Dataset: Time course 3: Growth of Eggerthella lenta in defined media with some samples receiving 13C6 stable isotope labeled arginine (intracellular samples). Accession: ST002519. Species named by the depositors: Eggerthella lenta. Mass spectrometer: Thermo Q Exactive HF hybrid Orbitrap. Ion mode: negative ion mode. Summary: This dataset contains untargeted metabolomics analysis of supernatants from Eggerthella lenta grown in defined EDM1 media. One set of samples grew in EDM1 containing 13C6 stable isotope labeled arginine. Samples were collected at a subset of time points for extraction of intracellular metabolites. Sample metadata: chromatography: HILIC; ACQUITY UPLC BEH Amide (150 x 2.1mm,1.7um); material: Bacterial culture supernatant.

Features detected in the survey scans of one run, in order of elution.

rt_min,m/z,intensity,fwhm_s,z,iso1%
7.89,121.9440,2.4e4,22,-,-
7.89,144.9299,2.3e4,18,-,-
7.89,229.8745,2.1e4,21,-,-
7.89,164.8976,1.9e4,21,-,-
7.89,252.9037,1.6e4,16,-,-
7.90,144.8910,5.0e4,11,-,-
7.91,115.9447,7.6e4,5,-,-
7.91,135.8948,5.8e4,21,-,-
7.91,91.0204,4.6e4,6,-,-
7.91,100.9532,4.5e4,5,-,-
7.91,144.9569,3.8e4,5,-,-
7.91,91.0003,2.1e4,9,-,-
7.91,61.9977,2.0e4,7,-,-
7.91,224.9088,2.0e4,23,-,-
7.91,192.9115,1.7e4,21,-,-
7.91,207.0512,1.7e4,17,-,-
7.91,182.8967,1.4e4,22,-,-
7.92,163.8975,1.8e5,21,-,-
7.92,105.0194,1.8e5,4,-,-
7.92,115.8984,8.3e4,4,-,-
7.92,174.0408,6.1e4,6,-,-
7.92,144.8931,4.2e4,11,-,-
7.92,208.0020,2.8e4,4,-,-
7.92,172.0252,2.8e4,7,-,-
7.92,312.8366,2.3e4,17,-,-
7.92,200.8591,2.2e4,18,-,-
7.92,121.9046,2.0e4,21,-,-
7.92,183.9344,1.8e4,17,-,-
7.92,235.0209,1.8e4,6,-,-
7.92,161.9356,1.4e4,16,-,-
7.94,126.8811,1.5e4,18,-,-
7.94,162.9399,1.3e4,21,-,-
7.95,89.0245,1.7e5,4,-,-
7.95,136.8917,1.6e5,20,-,-
7.95,165.8945,6.5e4,21,-,-
7.95,90.9877,5.4e4,8,-,-
7.95,265.8511,4.7e4,20,-,-
7.95,215.8687,3.4e4,21,-,-
7.95,219.8456,3.1e4,18,-,-
7.95,267.8482,3.1e4,20,-,-
7.95,162.8392,2.9e4,16,-,-
7.95,132.9002,2.8e4,19,-,-
7.95,221.9514,2.8e4,3,-,-
7.95,201.9652,2.2e4,3,-,-
7.95,172.8680,1.6e4,17,-,-
7.95,289.9393,1.4e4,3,-,-
7.96,119.9076,6.5e4,22,-,-
7.96,160.8421,3.0e4,16,-,-
7.96,239.9034,2.7e4,22,-,-
7.96,171.0413,2.7e4,5,-,-
7.96,325.8625,2.6e4,19,-,-
7.96,217.8657,2.5e4,21,-,-
7.96,137.8918,1.9e4,18,-,-
7.96,174.8872,1.7e4,23,-,-
7.96,194.8977,1.6e4,21,-,-
7.96,207.8371,1.3e4,12,-,-
7.97,201.0518,6.5e4,3,-,-
7.97,245.0416,4.1e4,3,-,-
7.98,221.8426,2.2e4,19,-,-
7.99,267.0081,4.8e4,7,-,-
7.99,234.8724,1.7e4,13,-,-
8.01,240.8710,2.1e4,23,-,-
8.01,170.8710,2.1e4,22,-,-
8.01,178.9033,2.0e4,22,-,-
8.02,98.9392,1.5e5,6,1,5
8.02,187.1089,6.4e4,4,-,-
8.02,180.8997,4.5e4,22,-,-
8.02,216.8538,3.7e4,32,-,-
8.02,275.8800,2.9e4,22,-,-
8.02,285.9088,2.7e4,22,-,-
8.02,188.9334,2.7e4,26,-,-
8.02,207.9313,2.6e4,24,-,-
8.02,256.8466,1.9e4,21,-,-
8.02,196.9030,1.8e4,18,-,-
8.02,112.9646,1.6e4,10,-,-
8.02,171.9106,1.6e4,7,-,-
8.02,212.9111,1.5e4,20,-,-
8.02,212.0206,1.4e4,12,-,-
8.03,89.0245,1.8e5,6,-,-
8.03,118.0510,1.7e5,11,-,-
8.03,177.9032,1.1e5,23,-,-
8.03,114.9341,1.0e5,55,-,-
8.03,273.8913,6.7e4,23,-,-
8.03,160.9356,6.7e4,24,-,-
8.03,258.9161,5.9e4,26,-,-
8.03,287.0523,5.5e4,3,-,-
8.03,259.1302,4.9e4,4,-,-
8.03,233.9709,4.3e4,3,-,-
8.03,173.0069,3.0e4,15,-,-
8.03,61.9976,2.5e4,7,-,-
8.03,274.8910,2.1e4,21,-,-
8.03,174.9561,2.0e4,22,-,-
8.03,136.9098,1.8e4,23,-,-
8.03,237.8713,1.8e4,17,-,-
8.03,250.0053,1.6e4,8,-,-
8.04,144.9548,3.9e4,9,-,-
8.04,199.8511,2.7e4,19,-,-
8.04,215.1151,1.9e4,3,-,-
8.04,137.0357,1.9e4,28,-,-
8.04,199.9420,1.8e4,10,-,-
8.07,164.9571,3.4e4,20,-,-
8.07,159.9392,2.5e4,21,-,-
8.07,317.8305,2.2e4,14,-,-
8.07,204.9445,2.0e4,14,-,-
8.08,115.9449,4.4e4,2,-,-
8.08,335.8913,3.6e4,19,-,-
8.08,115.9169,2.7e4,11,-,-
8.08,144.9433,1.7e4,22,-,-
8.08,189.9317,1.4e4,25,-,-
8.08,156.0125,1.3e4,30,-,-
8.09,113.9263,2.1e5,4,-,-
8.09,195.9059,5.1e4,23,-,-
8.09,100.9357,4.2e4,3,-,-
8.09,153.8686,4.0e4,16,-,-
8.09,315.8335,3.6e4,6,-,-
8.09,214.8799,3.6e4,18,-,-
8.09,136.8630,2.7e4,25,-,-
8.09,346.9936,2.2e4,3,-,-
8.09,328.9042,1.9e4,8,-,-
8.09,146.9324,1.7e4,7,-,-
8.09,148.9188,1.7e4,24,-,-
8.09,260.9166,1.5e4,18,-,-
8.09,212.0176,1.5e4,21,-,-
8.09,367.9069,1.4e4,23,-,-
8.09,113.0086,1.3e4,3,-,-
8.10,213.8799,1.9e5,20,-,-
8.10,115.9233,4.7e4,6,-,-
8.10,155.8657,3.1e4,6,-,-
8.11,255.8223,4.9e4,6,-,-
8.11,229.9012,4.0e4,18,-,-
8.11,217.0467,3.0e4,4,-,-
8.11,194.9244,2.9e4,21,-,-
8.11,187.8611,2.0e4,5,-,-
8.11,90.9336,1.9e4,22,-,-
8.11,196.8948,1.8e4,17,-,-
8.11,189.8582,1.6e4,5,-,-
8.11,386.8417,1.4e4,21,-,-
8.13,129.9758,1.4e5,10,-,-
8.13,119.9470,7.5e4,23,-,-
8.13,192.9289,5.7e4,23,-,-
8.13,257.8194,5.0e4,15,-,-
8.13,134.8652,4.9e4,26,-,-
8.13,192.9002,3.8e4,21,-,-
8.13,161.9137,3.0e4,18,-,-
8.13,259.8164,1.8e4,6,-,-
8.13,143.9156,1.5e4,20,-,-
8.14,91.0193,5.7e4,15,-,-
8.14,201.9062,5.2e4,21,-,-
8.14,316.9095,2.3e4,13,-,-
8.14,170.8333,1.7e4,10,-,-
8.14,212.1307,1.5e4,13,-,-
8.14,196.8773,1.5e4,4,-,-
8.15,189.9970,7.6e4,14,-,-
8.16,294.0291,1.4e5,3,-,-
8.16,248.9220,1.1e5,4,-,-
8.16,140.9861,3.1e4,22,-,-
8.16,221.9030,2.3e4,4,-,-
8.17,233.9360,2.0e5,13,-,-
8.17,176.0096,1.8e5,10,-,-
8.17,98.9393,1.4e5,15,-,-
8.17,129.0195,1.2e5,10,-,-
8.17,395.0662,5.8e4,7,-,-
8.17,332.0322,5.7e4,5,-,-
8.17,100.9157,4.6e4,10,-,-
8.17,431.0613,4.1e4,5,-,-
8.17,189.9460,3.4e4,12,-,-
8.17,161.0456,3.4e4,14,-,-
8.17,88.0405,3.2e4,28,-,-
8.18,173.9864,2.0e5,6,-,-
8.18,260.0946,1.3e5,6,-,-
8.18,222.0444,1.2e5,5,-,-
8.18,325.9976,9.3e4,6,-,-
8.18,339.0344,9.1e4,6,-,-
8.18,236.0599,7.4e4,5,-,-
8.18,161.0392,4.6e4,5,-,-
8.18,231.9931,4.6e4,3,-,-
8.18,156.9760,4.2e4,5,-,-
8.18,379.0393,3.3e4,6,-,-
8.18,293.0290,2.4e4,6,-,-
8.19,245.0951,6.5e4,4,-,-
8.19,188.0567,3.8e4,6,-,-
8.19,103.0401,2.9e4,7,-,-
8.19,174.0410,2.7e4,7,-,-
8.19,61.9791,2.5e4,13,-,-
8.19,84.0091,2.4e4,4,-,-
8.20,240.0209,2.1e5,5,-,-
8.20,275.0653,1.9e5,6,-,-
8.20,130.0510,1.8e5,15,-,-
8.20,111.0201,1.7e5,43,-,-
8.20,263.0167,1.2e5,3,-,-
8.20,68.9958,1.2e5,15,-,-
8.20,173.0931,1.1e5,4,-,-
8.20,202.0125,9.5e4,8,-,-
8.20,178.0178,7.0e4,5,-,-
8.20,90.9878,5.7e4,15,-,-
8.20,96.9601,5.3e4,5,-,-
8.20,341.0299,4.7e4,6,-,-
8.20,329.0033,4.2e4,7,-,-
8.20,175.0184,4.2e4,6,-,-
8.20,412.0877,3.9e4,6,-,-
